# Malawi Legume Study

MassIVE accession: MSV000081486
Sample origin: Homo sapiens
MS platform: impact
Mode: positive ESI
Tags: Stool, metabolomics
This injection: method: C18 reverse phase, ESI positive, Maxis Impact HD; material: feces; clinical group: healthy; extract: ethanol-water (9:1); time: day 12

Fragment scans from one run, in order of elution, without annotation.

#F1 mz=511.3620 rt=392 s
strong (>30%): 184.077
medium (5-30%): 104.111 125.001 142.027 155.015 258.116 337.269 337.299 369.352 492.347 508.337 511.356
weak (<5%): 214.997 249.259 265.997 306.303 343.094 508.784

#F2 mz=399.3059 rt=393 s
strong (>30%): 399.307
medium (5-30%): 85.037 116.982 140.976 159.049 184.081 184.968 185.794 259.162 280.985 299.162 327.939 331.217 340.985 359.071 362.084 368.760 369.066

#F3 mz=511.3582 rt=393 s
strong (>30%): 184.075
medium (5-30%): 100.079 104.112 125.004 142.027 327.294 337.280 369.355 492.342 511.365
weak (<5%): 89.064 109.108 127.151 216.983 240.980 258.082 456.858 492.299

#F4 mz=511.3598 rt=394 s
strong (>30%): 104.112 184.076 511.356
medium (5-30%): 88.045 109.114 114.095 125.002 142.030 184.052 185.079 227.200 327.293 337.273 369.350 465.230 508.809
weak (<5%): 421.753 470.945

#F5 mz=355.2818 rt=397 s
strong (>30%): 355.284
medium (5-30%): 79.021 95.019 95.075 135.088 184.075 203.030 220.947 222.197 231.059 286.921 298.062 298.288 324.020 331.308 336.163 349.315 353.188

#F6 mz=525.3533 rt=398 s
strong (>30%): 341.306
medium (5-30%): 88.043 104.110 106.055 155.015 173.023 184.073 260.051 267.275 339.255 341.256 342.313 354.303 421.270 465.241 508.311 522.356 525.357

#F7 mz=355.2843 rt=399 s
strong (>30%): 355.281
medium (5-30%): 79.047 83.052 83.089 85.107 95.018 95.088 154.945 165.168 179.182 245.239 263.238 294.166 337.287 338.280
weak (<5%): 97.108 203.141 264.243

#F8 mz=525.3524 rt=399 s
strong (>30%): 341.308
medium (5-30%): 88.043 106.053 155.018 184.080 260.054 339.292 342.274 342.312 354.295 355.314 421.270 422.269 508.315 522.353 523.361 525.348
weak (<5%): 465.222

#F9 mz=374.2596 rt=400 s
strong (>30%): 337.208 374.259
medium (5-30%): 91.060 107.089 112.030 123.124 131.003 149.011 149.045 167.029 179.148 206.126 243.145 246.231 319.194 341.200 355.215 372.278

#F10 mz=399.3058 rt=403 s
strong (>30%): 399.311
medium (5-30%): 133.973 162.012 177.117 180.961 196.875 261.845 265.049 283.260 303.179 317.210 326.075 337.111 359.713 379.280 393.008 397.281 397.348

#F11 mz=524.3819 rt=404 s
strong (>30%): 184.076 341.304
medium (5-30%): 86.103 88.045 98.989 106.054 123.124 155.016 185.084 282.123 339.287 342.308 354.302 420.929 421.273 508.307 522.357
weak (<5%): 260.056

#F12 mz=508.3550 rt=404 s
strong (>30%): 104.112 125.008 184.077
medium (5-30%): 99.995 109.111 135.122 142.029 142.977 185.074 195.003 268.269 316.808 337.203 342.313 365.304 369.350 437.329 461.189

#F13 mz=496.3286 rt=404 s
strong (>30%): 86.093 104.111 125.001 140.070 164.161 184.076 202.008 258.111 282.026 313.282 337.205 377.160 393.230 451.204 453.178 460.694 478.748 494.345

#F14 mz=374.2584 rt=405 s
strong (>30%): 137.098 148.126 149.017 195.130 197.128 223.051 245.222 291.124 305.244 307.004 333.161 337.208 355.224 366.306
medium (5-30%): 174.996 211.210 263.238 356.217

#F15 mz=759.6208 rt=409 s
strong (>30%): 184.076
medium (5-30%): 185.079
weak (<5%): 85.105 104.109 105.105 125.003 264.259 292.107 329.011 339.193 366.140 403.236 438.286 583.244 641.959 690.327 741.633 752.054

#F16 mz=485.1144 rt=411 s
strong (>30%): 313.272 341.308 464.317
medium (5-30%): 104.112 159.143 184.073 186.081 216.067 303.308 310.312 314.275 333.165 342.296 343.316 388.902 465.249 482.354 483.326

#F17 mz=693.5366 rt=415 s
strong (>30%): 552.528 553.550
medium (5-30%): 284.299 304.859 311.258 312.011 340.332 388.231 393.824 523.469 534.523 535.528 551.953 554.535 587.306 650.980 662.732 662.956

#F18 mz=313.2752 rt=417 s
strong (>30%): 313.277
medium (5-30%): 83.085 84.095 111.074 133.077 134.982 149.069 167.140 168.932 170.917 184.909 240.105 244.970 252.930 257.248 291.172 308.673 311.240

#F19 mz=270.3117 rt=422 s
strong (>30%): 85.107 113.134 119.073 141.127 254.249
medium (5-30%): 125.100 151.927 193.045 237.018

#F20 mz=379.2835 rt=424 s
strong (>30%): 379.281
medium (5-30%): 87.109 99.025 184.070 185.075 193.102 236.233 264.275 294.231 332.312 335.189 339.231 340.223 347.239 359.245 377.286
weak (<5%): 149.131 208.047

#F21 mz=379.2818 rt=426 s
strong (>30%): 379.282
medium (5-30%): 105.072 111.086 184.075 264.270 264.306 371.318 376.797 377.275
weak (<5%): 93.025 144.057 182.787 235.153 236.246 265.264 266.299 319.272 343.199

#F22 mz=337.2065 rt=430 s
strong (>30%): 81.074 131.004 149.015 165.877 167.980 175.073 184.057 191.008 203.025 262.033 287.167 337.209
medium (5-30%): 121.107 167.005 169.020 179.036 211.028 223.104

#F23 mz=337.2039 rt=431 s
strong (>30%): 97.109 112.127 131.002 148.935 150.971 167.024 191.049 199.007 199.038 201.008 205.071 210.993 227.045 231.067 243.047 289.921 295.101 335.161

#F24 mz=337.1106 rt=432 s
strong (>30%): 337.106
medium (5-30%): 80.953 140.076 144.001 171.038 182.015 184.080 197.988 223.980 225.034 254.063 262.066 296.160 319.294
weak (<5%): 191.176 217.200 267.100

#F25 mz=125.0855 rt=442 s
strong (>30%): 74.942 83.065 107.063

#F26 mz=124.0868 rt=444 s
strong (>30%): 83.067

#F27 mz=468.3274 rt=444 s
strong (>30%): 294.320 466.332
medium (5-30%): 83.089 109.100 138.031 142.029 173.022 183.042 287.247 295.338 312.327 405.125 425.299 447.252 448.323 450.354 451.339 466.197

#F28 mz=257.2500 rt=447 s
strong (>30%): 257.251
medium (5-30%): 75.050 81.079 85.105 89.064 95.090 102.098 103.066 109.110 122.104 134.077 135.106 145.124 153.132 177.166 191.172 215.206 250.876

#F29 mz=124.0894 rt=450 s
strong (>30%): 124.091
weak (<5%): 84.062

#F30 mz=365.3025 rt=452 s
strong (>30%): 365.301
medium (5-30%): 147.074 149.020 309.169 309.299 317.244 363.288
weak (<5%): 143.041 170.997 306.063 327.003 346.356 362.187

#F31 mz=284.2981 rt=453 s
strong (>30%): 284.295
medium (5-30%): 85.070 85.109 97.107 149.132 158.968 181.160 185.152 193.186 215.197 216.919 223.251 229.111 247.246 248.248 250.124 265.253 282.281

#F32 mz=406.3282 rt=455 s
strong (>30%): 406.328
medium (5-30%): 114.050 184.894 279.128 291.155 339.197 339.226 340.190 347.295 360.318
weak (<5%): 125.969 145.047 184.093 264.268 357.213 357.236 360.755 361.333

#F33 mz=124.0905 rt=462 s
strong (>30%): 124.092
medium (5-30%): 83.068 115.973
weak (<5%): 116.967

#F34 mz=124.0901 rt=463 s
strong (>30%): 124.089
medium (5-30%): 123.095

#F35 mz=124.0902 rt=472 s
strong (>30%): 124.091
weak (<5%): 83.066 115.964

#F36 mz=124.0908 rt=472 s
strong (>30%): 124.091
weak (<5%): 83.055 83.071

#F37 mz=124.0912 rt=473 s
strong (>30%): 124.091
medium (5-30%): 115.968
weak (<5%): 90.954 112.001 119.964

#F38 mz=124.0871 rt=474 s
strong (>30%): 124.090
medium (5-30%): 115.968
weak (<5%): 116.974

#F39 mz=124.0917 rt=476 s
strong (>30%): 124.091
medium (5-30%): 83.067 115.969
weak (<5%): 84.061 116.973

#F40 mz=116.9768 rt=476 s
strong (>30%): 74.943 76.939 92.951 93.954 102.951 116.976

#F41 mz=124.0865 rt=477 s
strong (>30%): 124.091
medium (5-30%): 123.095

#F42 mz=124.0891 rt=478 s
strong (>30%): 124.091
weak (<5%): 84.052 115.965 116.979

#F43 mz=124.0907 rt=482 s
strong (>30%): 124.090
medium (5-30%): 106.056
weak (<5%): 102.962 116.980

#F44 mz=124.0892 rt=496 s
strong (>30%): 124.091
medium (5-30%): 83.067
weak (<5%): 116.975

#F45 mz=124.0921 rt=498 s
strong (>30%): 124.091
weak (<5%): 83.065 115.967 116.979

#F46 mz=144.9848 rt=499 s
strong (>30%): 121.970 144.985
medium (5-30%): 117.965 122.976 123.966 131.966 135.970
weak (<5%): 118.086

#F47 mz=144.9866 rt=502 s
strong (>30%): 121.969 144.984
medium (5-30%): 104.050 120.050 123.965 131.966 135.007
weak (<5%): 122.002

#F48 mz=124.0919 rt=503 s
strong (>30%): 124.090
weak (<5%): 83.067 92.076 107.064 115.946 116.973

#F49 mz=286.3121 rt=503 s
strong (>30%): 284.297
medium (5-30%): 82.951 95.089 243.957 244.116 251.916 261.897 268.272 286.313
weak (<5%): 150.140 184.893 188.089 213.016 215.893 234.913 235.915 266.280 279.905

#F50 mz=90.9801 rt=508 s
strong (>30%): 79.000 88.009
medium (5-30%): 89.005

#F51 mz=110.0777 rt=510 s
strong (>30%): 97.013 106.018 110.078
medium (5-30%): 79.004 88.010 98.002 100.018

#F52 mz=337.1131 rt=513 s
strong (>30%): 82.949 93.077 128.110 181.166 198.957 200.956 204.883 281.100 303.307 308.898 321.319 335.225

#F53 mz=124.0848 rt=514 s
strong (>30%): 84.071 107.062 115.967 116.981

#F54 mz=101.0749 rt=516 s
strong (>30%): 101.075
weak (<5%): 83.092

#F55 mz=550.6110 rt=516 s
strong (>30%): 135.125 141.073 198.979 215.096 255.160 282.299 296.291 297.290 298.348 299.180 380.904
medium (5-30%): 114.042 185.891 207.000 325.283 351.219 376.411 532.699

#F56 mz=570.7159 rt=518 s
strong (>30%): 568.565 570.722
medium (5-30%): 82.950 117.082 182.990 200.954 245.047 247.839 254.879 282.284 300.294 301.293 333.078 336.921 352.794 429.290 479.783 539.218

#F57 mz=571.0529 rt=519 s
strong (>30%): 571.048
medium (5-30%): 181.100 184.881 185.893 200.956 226.955 283.281 284.812 300.290 336.931 346.792 352.805 355.000 467.802 473.312 482.768 568.536 568.582

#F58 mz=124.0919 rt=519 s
strong (>30%): 124.091
weak (<5%): 82.070 102.958 107.045 107.063 115.965 116.978

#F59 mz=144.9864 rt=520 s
strong (>30%): 121.970 144.986
medium (5-30%): 123.970 131.964
weak (<5%): 116.977 119.977 122.970 124.007 133.958

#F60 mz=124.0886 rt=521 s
strong (>30%): 124.091
weak (<5%): 83.067 84.045 84.089 102.948 115.953

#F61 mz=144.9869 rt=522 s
strong (>30%): 121.970
medium (5-30%): 123.970 131.968 144.986
weak (<5%): 104.053 116.974 117.961

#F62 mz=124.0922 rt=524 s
strong (>30%): 124.090
weak (<5%): 83.067 84.087 116.976

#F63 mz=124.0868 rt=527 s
strong (>30%): 84.060 107.065

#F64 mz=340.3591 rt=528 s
strong (>30%): 340.356
medium (5-30%): 102.095 133.108 156.142 184.886 185.888 264.253 321.209 323.709 338.109 338.353
weak (<5%): 123.104 162.906 193.195 252.884 279.197 294.837

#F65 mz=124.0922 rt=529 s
strong (>30%): 124.090
weak (<5%): 84.050 112.958 116.977 119.027

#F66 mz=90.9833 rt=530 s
strong (>30%): 88.011

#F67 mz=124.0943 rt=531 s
strong (>30%): 124.091
weak (<5%): 83.069

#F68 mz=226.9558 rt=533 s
strong (>30%): 90.981
medium (5-30%): 92.987 117.991 119.977 141.999 143.962 158.967 170.073
weak (<5%): 126.972 127.979 163.964 179.979 184.984 202.900

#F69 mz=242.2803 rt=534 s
strong (>30%): 113.140 155.082 156.141 158.934 179.046 179.984 184.086

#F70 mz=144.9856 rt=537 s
strong (>30%): 121.971
medium (5-30%): 123.969 131.961 144.985
weak (<5%): 85.042 122.963

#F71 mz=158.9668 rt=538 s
strong (>30%): 90.982
medium (5-30%): 114.095 117.959 133.974 135.976 151.986
weak (<5%): 138.042

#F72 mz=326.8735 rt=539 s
strong (>30%): 90.982 158.968
medium (5-30%): 121.068 128.957 160.911 180.989 185.216 190.982 208.903 233.906 243.896 261.831 261.896 281.897 282.902 300.840 325.166 325.259

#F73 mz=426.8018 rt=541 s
strong (>30%): 90.982
medium (5-30%): 97.070 108.994 125.978 149.094 165.087 184.886 190.904 244.849 258.894 269.175 284.811 302.823 310.830 312.848 354.345 406.133 408.386

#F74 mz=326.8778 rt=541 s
strong (>30%): 90.983 158.967
medium (5-30%): 132.005 147.020 173.019 184.896 190.902 191.012 230.894 233.883 237.103 261.878 261.899 262.884 263.890 279.906 310.310 325.232
